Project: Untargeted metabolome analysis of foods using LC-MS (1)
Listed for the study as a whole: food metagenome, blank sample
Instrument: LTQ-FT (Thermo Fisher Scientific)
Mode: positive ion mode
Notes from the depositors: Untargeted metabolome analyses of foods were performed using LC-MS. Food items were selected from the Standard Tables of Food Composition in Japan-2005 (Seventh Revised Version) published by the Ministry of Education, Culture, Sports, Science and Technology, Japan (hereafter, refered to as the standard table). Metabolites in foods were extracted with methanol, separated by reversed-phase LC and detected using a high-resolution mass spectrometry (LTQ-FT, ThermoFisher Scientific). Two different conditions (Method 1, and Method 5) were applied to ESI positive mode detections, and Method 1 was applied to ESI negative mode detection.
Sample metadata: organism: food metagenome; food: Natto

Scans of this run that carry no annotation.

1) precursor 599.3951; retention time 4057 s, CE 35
{"peaks": [[217.1259, 4], [229.2381, 5], [247.2224, 4], [351.1677, 7], [365.2938, 7], [379.2075, 4], [383.4060, 5], [405.4707, 26], [419.3525, 4], [421.4587, 7], [423.4019, 56], [441.3243, 39], [563.4700, 5], [581.4683, 100]]}

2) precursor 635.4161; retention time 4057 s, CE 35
{"peaks": [[426.2551, 11], [491.1971, 32], [494.5308, 26], [495.4613, 37], [598.1898, 49], [602.2176, 8], [604.2962, 100]]}

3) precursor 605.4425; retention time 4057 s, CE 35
{"peaks": [[217.1471, 3], [383.1627, 3], [405.3883, 4], [423.3951, 45], [441.3198, 100], [458.9223, 5], [533.1845, 2], [551.3711, 4], [569.2654, 12], [586.8094, 2], [587.4736, 5]]}

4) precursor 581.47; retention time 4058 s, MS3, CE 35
{"peaks": [[213.2825, 25], [255.4532, 49], [267.2319, 28], [269.1440, 34], [281.4019, 36], [283.3897, 29], [391.3176, 31], [403.5082, 25], [405.4108, 100], [417.3862, 41], [419.2321, 39], [421.4349, 31], [429.4772, 27], [511.5119, 27]]}

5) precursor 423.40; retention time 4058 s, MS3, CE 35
{"peaks": [[159.3415, 22], [163.3361, 18], [173.0913, 19], [187.2565, 15], [189.0383, 26], [201.1110, 28], [203.0730, 17], [213.1617, 24], [241.4488, 26], [243.3392, 29], [253.4684, 15], [257.2571, 20], [381.0990, 16], [405.3767, 100]]}

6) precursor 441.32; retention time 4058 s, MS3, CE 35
{"peaks": [[175.1532, 14], [191.1064, 8], [195.0649, 9], [203.2403, 17], [235.1779, 9], [247.1072, 18], [283.3768, 12], [301.2530, 24], [365.5956, 11], [383.5153, 35], [405.0683, 7], [411.4808, 15], [423.0352, 45], [423.6667, 100]]}

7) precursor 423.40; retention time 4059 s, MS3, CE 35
{"peaks": [[165.6664, 13], [189.3321, 21], [201.2357, 36], [203.4255, 37], [227.3712, 13], [241.2345, 19], [255.3180, 14], [257.4128, 16], [271.5893, 14], [285.3846, 14], [295.0663, 57], [365.4698, 46], [395.5049, 13], [405.5059, 100]]}

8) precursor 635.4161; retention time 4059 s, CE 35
{"peaks": [[184.0241, 14], [349.3161, 16], [358.2437, 14], [362.3539, 12], [494.3898, 14], [495.4628, 100], [591.2242, 21], [600.2784, 13], [603.8602, 10], [604.6133, 12], [605.8469, 8], [618.3367, 18]]}

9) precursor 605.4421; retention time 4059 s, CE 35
{"peaks": [[383.4224, 2], [405.4624, 3], [423.3482, 49], [441.3757, 100], [458.5364, 2], [551.4102, 4], [569.3027, 9], [587.4532, 4]]}

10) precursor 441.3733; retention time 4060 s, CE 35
{"peaks": [[177.1639, 2], [195.1283, 4], [203.1728, 4], [207.1303, 4], [217.2354, 4], [233.2820, 3], [243.2482, 3], [247.0842, 4], [261.2763, 5], [301.2966, 4], [383.4538, 7], [405.4892, 11], [411.4211, 5], [423.4001, 100]]}

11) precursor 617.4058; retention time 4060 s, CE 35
{"peaks": [[374.3251, 15], [423.4832, 15], [430.7076, 15], [442.4767, 17], [486.2415, 44], [487.2187, 34], [517.9477, 15], [531.5056, 18], [541.8314, 30], [576.6490, 15], [582.3836, 21], [586.1859, 48], [600.0553, 100], [600.7661, 48]]}

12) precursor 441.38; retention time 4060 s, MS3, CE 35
{"peaks": [[132.9594, 8], [144.8485, 6], [160.9134, 5], [216.9218, 5], [247.1219, 5], [261.2592, 8], [275.1840, 8], [284.9317, 4], [301.2560, 5], [303.0197, 6], [365.3846, 6], [383.0515, 8], [405.5053, 13], [423.4766, 100]]}

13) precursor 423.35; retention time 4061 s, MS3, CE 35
{"peaks": [[157.0161, 34], [212.3180, 37], [216.9948, 33], [233.6492, 32], [253.2647, 54], [335.4404, 100], [365.3528, 71], [367.1203, 69], [395.3666, 37]]}

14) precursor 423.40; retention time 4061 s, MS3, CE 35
{"peaks": [[201.2346, 35], [203.1460, 45], [217.3282, 29], [227.0385, 34], [229.2861, 24], [245.2236, 20], [255.1147, 28], [259.4355, 20], [269.2789, 36], [283.3552, 38], [285.3212, 25], [365.3565, 46], [395.4038, 20], [405.4030, 100]]}

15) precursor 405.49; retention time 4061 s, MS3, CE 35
{"peaks": [[159.1850, 19], [169.2414, 8], [201.0650, 25], [203.2079, 13], [215.3489, 45], [229.1830, 20], [265.3826, 45], [267.2707, 54], [269.2418, 12], [281.3666, 31], [295.3417, 98], [349.3381, 58], [363.4691, 100], [377.6002, 29]]}

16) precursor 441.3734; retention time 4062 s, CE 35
{"peaks": [[188.9115, 2], [195.1124, 3], [203.1906, 5], [215.2708, 2], [229.2418, 3], [233.2236, 2], [247.2689, 4], [261.2365, 5], [301.3033, 3], [329.2891, 3], [383.4427, 4], [405.4247, 8], [411.4212, 5], [423.4483, 100]]}

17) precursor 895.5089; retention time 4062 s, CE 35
{"peaks": [[518.1139, 19], [520.4656, 22], [569.5899, 57], [579.2742, 61], [594.5988, 100], [666.6965, 41], [749.2328, 27], [776.3912, 19], [795.3835, 52], [838.7194, 52], [843.0975, 94], [847.3746, 71], [858.7520, 20], [877.4755, 39]]}

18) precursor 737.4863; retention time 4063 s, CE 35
{"peaks": [[605.3978, 100], [708.7428, 26]]}

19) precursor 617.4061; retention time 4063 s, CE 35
{"peaks": [[374.3177, 7], [397.4860, 6], [418.6681, 9], [425.3066, 3], [448.3275, 4], [504.3502, 3], [530.0550, 7], [564.3524, 3], [572.3603, 3], [582.3040, 7], [586.4493, 10], [590.5225, 3], [599.3244, 29], [600.2662, 100]]}

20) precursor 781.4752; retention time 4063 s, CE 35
{"peaks": [[324.8304, 65], [401.8144, 39], [544.9453, 32], [552.6563, 100]]}

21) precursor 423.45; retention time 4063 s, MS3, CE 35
{"peaks": [[173.0406, 16], [191.2766, 15], [203.1592, 57], [215.1334, 15], [217.1600, 31], [227.1923, 23], [229.2362, 23], [267.2697, 20], [269.2869, 26], [283.1671, 29], [299.2779, 16], [363.3740, 15], [365.4837, 35], [405.3950, 100]]}

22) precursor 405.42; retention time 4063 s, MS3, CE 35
{"peaks": [[178.1050, 31], [198.9153, 25], [213.0384, 15], [217.5370, 43], [229.3079, 56], [241.1676, 24], [267.3836, 100], [281.4251, 29], [293.3266, 16], [295.1060, 15], [297.3340, 21], [309.4673, 23], [335.4380, 12], [363.2480, 22]]}

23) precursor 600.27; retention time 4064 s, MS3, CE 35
{"peaks": [[283.4663, 20], [423.4598, 80], [501.3017, 64], [556.8463, 27], [581.5222, 23], [582.4752, 100]]}

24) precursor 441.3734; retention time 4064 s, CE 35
{"peaks": [[203.2414, 3], [207.1267, 3], [217.1886, 4], [229.2736, 3], [233.1693, 3], [245.2360, 3], [247.1238, 4], [261.2338, 4], [287.2101, 3], [301.2228, 5], [383.3747, 5], [405.4388, 8], [411.4201, 5], [423.3814, 100]]}

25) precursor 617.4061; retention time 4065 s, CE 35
{"peaks": [[335.9981, 8], [376.4587, 9], [423.4131, 14], [424.7026, 12], [487.3969, 14], [490.4804, 17], [503.5097, 15], [562.2404, 8], [570.6959, 7], [572.6336, 6], [585.7149, 21], [586.3686, 100], [599.3351, 32], [600.3128, 79]]}

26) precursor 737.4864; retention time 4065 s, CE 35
{"peaks": [[320.3735, 8], [441.1707, 15], [442.1814, 22], [554.3012, 24], [618.7610, 47], [645.5451, 35], [693.0626, 15], [694.0734, 22], [698.1031, 5], [701.5010, 30], [706.9873, 41], [709.1425, 18], [710.6758, 17], [712.9652, 100]]}

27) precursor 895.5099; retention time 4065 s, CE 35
{"peaks": [[578.1926, 60], [623.7401, 10], [625.7339, 82], [652.1938, 64], [727.4673, 14], [730.5884, 65], [752.2280, 47], [772.5447, 100], [814.5751, 24], [843.1996, 49]]}

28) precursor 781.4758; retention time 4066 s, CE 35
{"peaks": [[396.3349, 59], [411.7939, 88], [422.9912, 60], [424.3662, 99], [441.8775, 98], [570.3734, 43], [582.7849, 71], [600.3674, 86], [602.0095, 63], [618.4000, 98], [728.8033, 77], [754.7692, 100], [764.5285, 94], [773.5523, 43]]}

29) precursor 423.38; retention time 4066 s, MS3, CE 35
{"peaks": [[187.2823, 16], [191.0342, 18], [203.0563, 34], [227.2159, 16], [245.0129, 23], [255.3078, 32], [283.2249, 44], [285.3393, 25], [287.3265, 22], [299.1329, 15], [313.3078, 20], [365.3806, 38], [395.1438, 28], [405.3442, 100]]}

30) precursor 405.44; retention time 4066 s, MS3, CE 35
{"peaks": [[123.0914, 29], [130.0152, 31], [226.8233, 40], [253.2724, 19], [255.4445, 25], [258.2590, 50], [269.3395, 11], [295.1489, 100], [309.2388, 24], [335.3655, 55], [363.5423, 78], [377.6019, 15], [390.3723, 29]]}

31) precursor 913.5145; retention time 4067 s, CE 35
{"peaks": [[672.2930, 100]]}

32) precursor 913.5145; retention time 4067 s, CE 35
{"peaks": [[406.4501, 19], [441.4417, 23], [557.2160, 24], [600.4091, 35], [602.4564, 28], [633.0728, 25], [636.2129, 24], [652.3110, 29], [712.1792, 20], [726.4460, 23], [728.4360, 26], [782.5004, 100], [826.3049, 30], [830.4838, 26]]}

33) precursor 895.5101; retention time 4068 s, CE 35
{"peaks": [[299.7719, 21], [587.5146, 21], [613.2518, 89], [667.4766, 87], [723.0099, 31], [754.2634, 63], [778.0746, 34], [789.1304, 100], [818.0964, 17], [852.1880, 43], [884.3849, 26]]}

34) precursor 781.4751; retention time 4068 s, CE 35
{"peaks": [[430.4960, 98], [645.7254, 69], [764.4847, 100]]}

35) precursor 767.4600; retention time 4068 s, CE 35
{"peaks": [[394.8499, 16], [443.4564, 8], [555.1770, 8], [557.3692, 100], [566.3254, 10], [581.3739, 9], [600.0955, 10], [601.1857, 8], [619.3547, 24], [680.2534, 9], [694.2636, 15], [733.5205, 11], [750.3355, 11], [751.3839, 19]]}

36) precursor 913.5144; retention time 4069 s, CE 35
{"peaks": [[726.2562, 10], [748.6664, 100], [798.8962, 33], [862.8775, 16]]}

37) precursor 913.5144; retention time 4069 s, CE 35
{"peaks": [[423.3997, 55], [436.9416, 20], [441.4871, 48], [442.5439, 17], [599.1208, 28], [605.5845, 21], [714.0540, 21], [719.4963, 24], [763.3217, 33], [767.4251, 21], [781.2908, 100], [782.3784, 22], [827.5838, 21], [895.4106, 60]]}

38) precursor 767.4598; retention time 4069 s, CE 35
{"peaks": [[293.3569, 11], [298.2917, 17], [390.6606, 37], [557.3353, 100], [601.0555, 18], [608.2920, 11], [621.0250, 47], [623.2351, 16], [638.5666, 11], [682.6983, 41], [735.6174, 17], [741.5121, 19], [751.3524, 33], [755.3834, 17]]}

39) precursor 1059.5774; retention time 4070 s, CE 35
{"peaks": [[815.1556, 26], [896.2190, 16], [977.7083, 42], [1000.2351, 100], [1037.6805, 6], [1038.9856, 98]]}

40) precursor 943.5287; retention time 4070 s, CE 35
{"peaks": [[358.0675, 44], [560.6477, 28], [615.3666, 44], [630.3148, 33], [696.6283, 65], [731.4855, 50], [735.6642, 56], [795.4681, 34], [822.6677, 100], [828.3857, 58], [883.3161, 67], [891.1728, 45], [910.9879, 87], [916.4530, 31]]}

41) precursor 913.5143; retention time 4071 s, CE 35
{"peaks": [[372.3428, 27], [482.8363, 8], [554.3388, 13], [603.6545, 17], [648.9998, 100], [650.5928, 23], [736.6068, 11], [870.3475, 39]]}

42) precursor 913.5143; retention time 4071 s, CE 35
{"peaks": [[441.0198, 56], [442.2285, 72], [568.9719, 46], [599.2221, 36], [659.4180, 28], [678.4388, 41], [686.5652, 28], [704.2756, 33], [710.5690, 41], [781.1385, 83], [795.5289, 33], [828.0552, 100], [881.2137, 50], [896.8170, 30]]}

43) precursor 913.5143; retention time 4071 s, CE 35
{"peaks": [[360.0356, 35], [424.2462, 47], [466.2852, 59], [549.1746, 44], [602.5214, 39], [768.7942, 19], [783.8010, 26], [800.3284, 23], [839.8137, 100], [897.5822, 38]]}

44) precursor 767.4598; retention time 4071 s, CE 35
{"peaks": [[241.1951, 27], [394.2278, 15], [432.3768, 22], [440.5137, 24], [528.8263, 100], [598.3964, 22], [625.4566, 38], [730.4527, 13]]}

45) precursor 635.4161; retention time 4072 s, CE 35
{"peaks": [[318.1385, 5], [344.9861, 12], [441.2418, 4], [450.2275, 10], [455.1696, 2], [494.3255, 100], [504.3480, 12], [520.1288, 15], [542.2034, 5], [545.4833, 3], [576.4739, 4], [592.9186, 4], [603.4074, 52], [617.0250, 44]]}

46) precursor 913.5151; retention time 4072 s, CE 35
{"peaks": [[297.3154, 58], [408.2042, 74], [424.3323, 53], [642.6976, 58], [701.0561, 59], [715.4428, 61], [767.5616, 70], [784.4106, 62], [800.5306, 61], [824.6427, 93], [839.8511, 100], [841.3408, 79], [897.5788, 74], [900.3571, 54]]}

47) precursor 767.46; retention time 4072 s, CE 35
{"peaks": [[277.0198, 12], [423.3917, 53], [441.2914, 100], [458.2687, 12], [599.4796, 36], [616.9440, 26], [634.9875, 17], [636.5135, 37], [652.0349, 16], [662.8697, 14], [712.9691, 15], [731.3311, 21], [739.1613, 21], [749.2893, 47]]}

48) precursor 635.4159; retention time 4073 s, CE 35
{"peaks": [[217.1517, 4], [337.1596, 10], [410.3018, 4], [494.4134, 100], [504.3124, 3], [521.5219, 2], [590.9785, 3], [600.7271, 7], [603.4480, 40], [617.7223, 8], [621.4521, 43]]}

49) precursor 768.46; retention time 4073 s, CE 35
{"peaks": [[235.1532, 73], [340.9960, 22], [363.2614, 28], [409.3217, 55], [600.3916, 45], [636.0691, 22], [638.4007, 54], [655.6467, 100], [710.7582, 17], [712.6887, 70], [719.4053, 21], [749.6335, 22]]}

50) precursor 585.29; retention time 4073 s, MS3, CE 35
{"peaks": [[218.1894, 17], [297.6602, 28], [325.2701, 5], [339.4842, 14], [416.1041, 7], [421.1928, 6], [434.5025, 8], [448.5488, 22], [460.2384, 86], [461.6695, 20], [462.3510, 100], [463.2608, 3], [482.9623, 24], [567.4203, 37]]}

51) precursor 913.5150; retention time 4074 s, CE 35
{"peaks": [[447.0956, 39], [455.9778, 49], [663.3572, 57], [699.3553, 42], [702.4549, 34], [733.6149, 100], [764.5436, 60], [768.8916, 88], [779.4947, 98], [827.0694, 52], [853.9368, 40], [863.8454, 50], [886.5215, 47], [897.7845, 72]]}

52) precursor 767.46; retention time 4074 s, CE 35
{"peaks": [[423.5009, 32], [441.4712, 27], [513.7162, 13], [554.6583, 18], [586.4072, 17], [599.6992, 19], [617.2275, 13], [636.5678, 17], [637.4695, 19], [685.5159, 23], [740.2617, 21], [748.6509, 16], [749.5922, 100], [758.4189, 12]]}

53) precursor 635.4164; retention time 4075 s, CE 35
{"peaks": [[352.1526, 7], [494.2799, 100], [503.9103, 13], [536.2303, 10], [541.5456, 21], [548.4578, 14], [564.8733, 17], [572.7974, 8], [575.2582, 10], [589.5479, 8], [599.5977, 6], [617.6424, 6], [620.5823, 12], [626.1456, 15]]}

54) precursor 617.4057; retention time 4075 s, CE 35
{"peaks": [[405.2663, 4], [423.4708, 5], [430.3754, 7], [441.3139, 4], [469.7870, 3], [486.1428, 3], [529.4669, 2], [580.5681, 6], [581.6265, 6], [585.2849, 100], [598.1669, 5], [599.3436, 43], [608.8493, 2]]}

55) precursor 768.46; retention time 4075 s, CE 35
{"peaks": [[271.0068, 81], [532.4880, 54], [552.7747, 19], [555.5162, 75], [627.4391, 30], [655.6738, 19], [706.4410, 100], [734.4573, 21], [741.4091, 68], [743.5856, 19]]}

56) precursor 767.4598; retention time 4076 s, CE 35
{"peaks": [[442.3212, 54], [470.8707, 33], [553.6677, 23], [571.8655, 25], [575.4808, 23], [580.9932, 25], [600.3478, 44], [636.6340, 30], [637.6264, 27], [662.3720, 40], [729.4893, 23], [734.4590, 100], [750.6883, 90], [755.9075, 40]]}

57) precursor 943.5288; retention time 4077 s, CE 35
{"peaks": [[469.6748, 35], [657.8985, 27], [661.2512, 37], [695.6315, 33], [798.0090, 100], [815.1035, 92], [829.5727, 35], [847.3757, 38], [852.6388, 31], [856.5363, 34], [896.2773, 73], [912.2764, 44], [926.6526, 33], [930.3781, 31]]}

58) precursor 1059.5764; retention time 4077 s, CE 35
{"peaks": [[481.0852, 17], [672.3068, 30], [752.5128, 30], [758.7745, 100], [814.8229, 29], [913.8544, 17], [926.7402, 98], [931.7620, 28], [979.3025, 21], [988.5282, 67], [1021.5438, 71], [1041.5210, 84]]}

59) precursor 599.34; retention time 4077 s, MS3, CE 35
{"peaks": [[203.2402, 12], [211.2723, 13], [231.1302, 26], [243.0904, 29], [395.2430, 49], [405.2940, 37], [415.6856, 30], [418.4841, 29], [423.7988, 19], [452.4164, 28], [461.1736, 29], [463.2983, 50], [580.0757, 17], [581.7034, 100]]}

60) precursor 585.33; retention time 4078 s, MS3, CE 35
{"peaks": [[227.4915, 12], [286.9886, 19], [293.3423, 12], [297.1298, 8], [302.8365, 7], [337.2011, 20], [376.2623, 30], [422.3787, 6], [460.3243, 81], [462.4847, 100]]}

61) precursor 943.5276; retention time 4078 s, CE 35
{"peaks": [[351.0754, 12], [367.0188, 17], [597.2225, 28], [599.0243, 13], [732.3814, 100], [757.3937, 12], [769.3807, 11], [784.6984, 22], [790.0321, 30], [794.5851, 21], [796.0211, 31], [889.5468, 60], [897.5184, 42], [924.9780, 12]]}

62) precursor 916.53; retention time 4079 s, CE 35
{"peaks": [[450.2789, 12], [556.8058, 29], [635.2266, 21], [672.4013, 100], [768.8909, 24], [783.7657, 16], [795.0959, 12], [796.5967, 12], [799.6329, 67], [872.6154, 34], [879.4675, 41], [891.8040, 36], [895.8551, 44], [901.3868, 56]]}

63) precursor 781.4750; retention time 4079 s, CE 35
{"peaks": [[364.4007, 100], [464.0683, 21], [493.9625, 43], [531.2823, 29], [549.3390, 21], [613.3640, 20], [650.5341, 21], [651.5056, 35], [731.9443, 67], [745.5645, 20], [762.8165, 34], [763.4899, 30], [764.2109, 15], [772.2838, 17]]}

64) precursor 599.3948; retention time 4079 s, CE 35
{"peaks": [[229.2284, 4], [247.1621, 5], [351.2935, 8], [365.2306, 10], [383.4012, 7], [405.3815, 27], [419.2939, 7], [421.3120, 7], [423.3649, 56], [440.7856, 7], [441.4590, 29], [541.3868, 5], [563.5341, 6], [581.4368, 100]]}

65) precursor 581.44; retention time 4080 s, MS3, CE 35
{"peaks": [[175.2876, 18], [241.1796, 20], [243.3623, 59], [269.3495, 55], [283.1355, 33], [375.1021, 20], [405.5411, 100], [417.3998, 30], [423.6049, 51], [434.5342, 30], [443.2308, 28], [459.2013, 28], [539.3563, 51], [563.3309, 56]]}

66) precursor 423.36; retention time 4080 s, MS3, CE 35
{"peaks": [[147.1058, 24], [188.8700, 25], [201.0155, 62], [203.2259, 75], [215.0851, 53], [217.1437, 19], [233.2391, 28], [285.5192, 15], [299.4221, 13], [311.4158, 20], [313.2717, 17], [327.4156, 29], [365.4279, 26], [405.3852, 100]]}

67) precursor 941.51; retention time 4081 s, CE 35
{"peaks": [[439.4039, 49], [581.6789, 69], [613.5218, 56], [731.3640, 100], [755.4182, 51], [766.5464, 60], [767.4456, 41], [781.1739, 85], [809.7001, 50], [810.4609, 72], [842.6595, 48], [859.0806, 43], [859.8145, 77], [868.0566, 45]]}

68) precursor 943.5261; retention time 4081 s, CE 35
{"peaks": [[331.1450, 28], [569.8442, 27], [582.3745, 33], [646.1726, 40], [792.0159, 47], [793.6146, 33], [798.2280, 49], [808.6612, 31], [833.2364, 34], [843.7065, 36], [882.0992, 55], [915.7081, 28], [925.6381, 100], [926.6241, 43]]}

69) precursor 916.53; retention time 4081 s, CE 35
{"peaks": [[450.0233, 19], [512.6267, 8], [557.3459, 4], [569.6100, 27], [616.3947, 5], [640.6862, 15], [653.8577, 19], [661.6999, 7], [700.6921, 7], [872.4438, 5], [873.0576, 10], [896.5120, 8], [898.5079, 100], [899.4860, 11]]}

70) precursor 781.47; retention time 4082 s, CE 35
{"peaks": [[391.6996, 14], [494.1458, 10], [541.3915, 18], [545.0623, 12], [554.3119, 24], [650.8804, 41], [655.1161, 11], [667.4873, 23], [720.9496, 10], [725.7609, 11], [735.3450, 78], [753.6919, 26], [763.3657, 100], [764.8831, 10]]}

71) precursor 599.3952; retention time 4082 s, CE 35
{"peaks": [[191.0760, 5], [351.2186, 12], [354.3117, 5], [355.2097, 5], [365.2255, 9], [403.4810, 6], [405.4491, 31], [421.4880, 8], [423.3058, 66], [441.2839, 35], [467.2309, 6], [541.4208, 11], [563.4252, 6], [581.3793, 100]]}

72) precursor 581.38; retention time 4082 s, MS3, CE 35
{"peaks": [[199.2502, 40], [253.3123, 57], [255.2681, 91], [269.3547, 45], [281.4558, 71], [307.3737, 40], [361.0305, 39], [365.2984, 71], [377.3116, 74], [403.4305, 62], [405.5324, 79], [445.1674, 42], [523.4227, 38], [563.4429, 100]]}

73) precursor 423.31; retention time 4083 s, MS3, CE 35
{"peaks": [[132.9090, 12], [177.0423, 14], [201.1084, 16], [203.2197, 43], [213.0915, 14], [215.1310, 13], [217.1614, 22], [232.9239, 15], [267.4043, 26], [269.2607, 16], [285.0359, 13], [301.4117, 13], [365.4264, 14], [405.4380, 100]]}

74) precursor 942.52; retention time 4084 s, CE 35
{"peaks": [[365.0784, 44], [492.1339, 65], [516.9927, 49], [568.5668, 23], [633.1999, 52], [638.8349, 46], [729.8572, 69], [737.7858, 26], [788.1164, 57], [827.0778, 27], [834.6130, 100], [869.7222, 34], [886.5596, 24], [924.8272, 83]]}

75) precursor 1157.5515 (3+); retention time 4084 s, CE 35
{"peaks": [[1011.0013, 24], [1119.1497, 22], [1429.9191, 18], [1486.8953, 21], [1487.6166, 23], [1629.8671, 18], [1914.2921, 100], [1917.2277, 18], [1928.4923, 28], [1959.1013, 44], [1968.6979, 34], [1977.2551, 30], [1990.0624, 57], [1996.1232, 51]]}

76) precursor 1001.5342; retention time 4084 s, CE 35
{"peaks": [[510.4711, 39], [657.8784, 43], [677.2368, 45], [689.5862, 20], [693.7952, 82], [746.7675, 36], [777.0891, 36], [779.1136, 40], [797.4797, 74], [839.8771, 41], [877.4868, 100], [961.4479, 79], [982.8213, 67], [984.0334, 36]]}

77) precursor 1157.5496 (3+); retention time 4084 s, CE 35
{"peaks": [[1102.6613, 20], [1139.5513, 19], [1487.0289, 21], [1496.1285, 24], [1544.7697, 28], [1602.2902, 39], [1921.4578, 100], [1945.3596, 36], [1953.0309, 61], [1962.5592, 38], [1966.6288, 85], [1973.7883, 63], [1977.0592, 59], [1978.2911, 18]]}

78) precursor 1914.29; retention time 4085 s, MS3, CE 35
{"peaks": [[1691.6938, 14], [1750.1016, 6], [1802.3586, 4], [1835.0884, 4], [1849.1152, 3], [1854.7822, 4], [1881.3333, 3], [1882.2034, 12], [1883.1099, 3], [1888.0510, 6], [1894.8186, 11], [1903.0481, 5], [1907.2537, 100], [1909.5259, 6]]}

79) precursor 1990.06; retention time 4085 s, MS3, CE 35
{"peaks": [[1843.4026, 13], [1924.0891, 7], [1931.6335, 13], [1941.2388, 26], [1954.6650, 9], [1960.8794, 14], [1962.6543, 13], [1975.1953, 51], [1976.2883, 7], [1978.0474, 34], [1980.0640, 27], [1981.2090, 100], [1984.1274, 16], [1986.9880, 9]]}

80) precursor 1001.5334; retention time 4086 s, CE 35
{"peaks": [[468.2664, 21], [623.5896, 61], [628.4493, 19], [763.1625, 62], [783.2533, 23], [867.9552, 100], [886.5376, 16]]}

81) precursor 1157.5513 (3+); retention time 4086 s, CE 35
{"peaks": [[1136.5331, 22], [1203.3108, 33], [1258.3486, 22], [1267.4250, 30], [1302.4331, 24], [1438.8104, 28], [1487.1396, 26], [1495.8928, 25], [1545.1146, 40], [1890.6555, 46], [1923.5427, 100], [1961.4403, 27], [1968.3435, 34], [1974.6373, 27]]}

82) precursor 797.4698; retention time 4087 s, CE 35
{"peaks": [[271.8251, 40], [355.0511, 42], [471.2063, 55], [544.1843, 27], [550.6594, 28], [599.4813, 31], [624.2914, 33], [628.5576, 32], [675.7209, 64], [706.8158, 85], [723.3925, 30], [762.3016, 33], [769.7442, 100], [779.5344, 26]]}

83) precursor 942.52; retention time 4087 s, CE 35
{"peaks": [[537.0923, 17], [598.2056, 10], [613.2738, 28], [668.6164, 58], [682.0967, 58], [784.4338, 63], [836.2386, 100], [870.6821, 47], [873.9885, 59], [893.7275, 12], [917.4763, 38]]}

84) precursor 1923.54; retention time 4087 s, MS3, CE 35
{"peaks": [[652.7902, 4], [1349.3813, 7], [1756.3689, 4], [1827.4014, 7], [1833.3982, 11], [1856.2268, 9], [1860.9197, 13], [1862.3767, 3], [1877.2380, 38], [1882.7844, 3], [1886.5034, 23], [1901.4160, 6], [1915.4092, 100], [1917.5105, 87]]}

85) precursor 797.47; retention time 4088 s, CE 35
{"peaks": [[416.1002, 41], [422.7184, 61], [441.4069, 26], [577.4089, 49], [599.9487, 56], [621.3064, 42], [623.0410, 42], [632.4100, 34], [635.2371, 41], [666.4811, 77], [667.5773, 41], [683.8593, 100], [684.5396, 38], [779.8449, 100]]}

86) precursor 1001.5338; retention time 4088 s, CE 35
{"peaks": [[625.9190, 97], [717.2060, 61], [736.2238, 31], [748.1873, 21], [751.8453, 25], [812.6332, 17], [815.9117, 100]]}

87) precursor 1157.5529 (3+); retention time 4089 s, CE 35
{"peaks": [[1113.3452, 26], [1119.1493, 33], [1136.9204, 31], [1202.9690, 33], [1302.9335, 22], [1429.7864, 21], [1438.6831, 35], [1496.3379, 42], [1910.1036, 23], [1948.5658, 32], [1953.7714, 32], [1963.4547, 43], [1965.7141, 63], [1989.1740, 100]]}

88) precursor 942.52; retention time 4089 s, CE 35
{"peaks": [[491.3661, 28], [576.9850, 29], [584.3906, 26], [645.1248, 27], [719.4243, 40], [729.9904, 41], [749.5172, 52], [788.0049, 60], [838.7087, 31], [853.0634, 78], [859.9350, 37], [889.6015, 28], [914.3845, 41], [927.0167, 100]]}

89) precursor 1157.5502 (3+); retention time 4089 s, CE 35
{"peaks": [[630.1659, 8], [1068.4053, 10], [1113.5469, 12], [1307.7852, 13], [1429.5192, 14], [1438.7146, 13], [1495.9659, 18], [1844.2443, 18], [1904.5789, 12], [1914.3368, 15], [1939.1854, 9], [1952.0038, 100], [1965.0450, 65], [1973.0746, 16]]}

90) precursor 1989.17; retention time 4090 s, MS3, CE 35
{"peaks": [[1858.7185, 100], [1870.2964, 86], [1874.2502, 18], [1906.2412, 11], [1912.0442, 22], [1924.9639, 15], [1937.6331, 23], [1954.5444, 18], [1955.5027, 46], [1959.2717, 37], [1965.2854, 33], [1974.8071, 96], [1975.7703, 41], [1983.9727, 11]]}

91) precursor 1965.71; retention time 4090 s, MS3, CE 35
{"peaks": [[1711.0120, 8], [1802.8176, 17], [1850.6765, 12], [1890.4309, 30], [1900.0735, 9], [1901.1877, 6], [1903.7615, 18], [1905.7249, 9], [1922.2576, 21], [1936.2839, 100], [1938.0225, 24], [1948.1440, 11], [1958.4910, 23], [1960.5740, 12]]}
